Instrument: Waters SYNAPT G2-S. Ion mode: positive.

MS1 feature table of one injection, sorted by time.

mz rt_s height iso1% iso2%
349.183 268 2.2e3 - -
121.101 268 2.1e3 - -
551.345 271 2.1e3 - -
337.273 274 6.0e3 - -
784.583 274 4.5e3 - -
327.252 274 2.3e3 - -
550.629 274 2.1e3 - -
382.255 280 2.1e3 - -
471.331 280 2.1e3 - -
242.284 280 2.1e3 - -
719.946 280 1.8e3 - -
471.286 283 1.1e4 - -
824.576 283 2.3e3 - -
516.301 283 2.0e3 - -
623.887 286 2.0e3 - -
470.332 289 3.9e3 - -
535.334 289 2.8e3 - -
226.216 289 2.0e3 - -
174.128 289 1.8e3 - -
566.427 294 2.6e3 - -
331.215 294 1.9e3 - -
485.302 297 8.0e3 35 -
667.413 297 2.4e3 - -
460.277 297 2.0e3 - -
645.399 300 2.8e3 - -
665.463 300 2.7e3 - -
621.439 300 2.6e3 - -
537.352 300 2.6e3 - -
449.365 300 2.3e3 - -
289.179 300 2.2e3 - -
254.248 300 2.1e3 - -
437.205 300 1.8e3 - -
469.329 303 1.2e4 - -
226.180 303 2.4e3 - -
123.117 303 1.8e3 - -
800.577 306 7.3e3 - -
892.538 306 2.8e3 - -
617.886 306 2.5e3 - -
139.086 306 2.3e3 - -
727.507 309 1.3e4 - -
749.462 312 2.2e3 - -
353.265 312 1.8e3 - -
137.096 315 3.3e3 - -
225.179 315 2.3e3 - -
1140.819 318 2.1e3 - -
540.446 318 2.1e3 - -
407.337 318 1.9e3 - -
830.568 323 1.3e4 - -
519.377 323 1.9e3 - -
155.047 323 1.9e3 - -
820.509 326 9.8e3 - -
639.899 326 2.4e3 - -
612.555 329 2.9e3 - -
210.159 329 1.9e3 - -
331.215 329 1.8e3 - -
132.102 332 3.2e3 - -
255.232 332 2.1e3 - -
182.063 332 1.8e3 - -
625.518 335 1.1e4 - -
337.273 338 4.4e3 - -
133.068 338 2.3e3 - -
828.550 341 1.2e4 - -
638.571 341 3.7e3 - -
230.165 341 3.0e3 - -
363.310 341 2.3e3 - -
634.449 341 2.2e3 - -
302.247 341 2.0e3 - -
355.078 344 3.3e3 - -
604.354 344 2.5e3 - -
560.327 344 2.5e3 - -
499.316 344 2.2e3 - -
472.321 347 2.7e3 - -
74.097 352 2.4e3 - -
667.414 352 2.3e3 - -
121.966 352 2.1e3 - -
97.076 355 2.9e3 - -
814.575 355 2.3e3 - -
267.158 355 2.2e3 - -
744.582 355 2.1e3 - -
303.232 355 2.0e3 - -
157.134 355 2.0e3 - -
892.542 355 2.0e3 - -
150.027 355 1.9e3 - -
727.951 355 1.8e3 - -
516.301 355 1.8e3 - -
714.507 358 6.3e3 - -
573.487 358 6.0e3 - -
736.489 358 2.8e3 - -
240.170 358 2.1e3 - -
600.466 358 2.0e3 - -
365.161 361 2.3e3 - -
545.346 361 2.1e3 - -
764.522 364 1.2e4 - -
310.235 364 2.6e3 - -
521.379 364 2.4e3 - -
590.423 364 2.1e3 - -
313.273 367 1.1e4 - -
340.353 367 1.0e4 - -
730.538 367 1.0e4 - -
161.133 367 1.0e4 - -
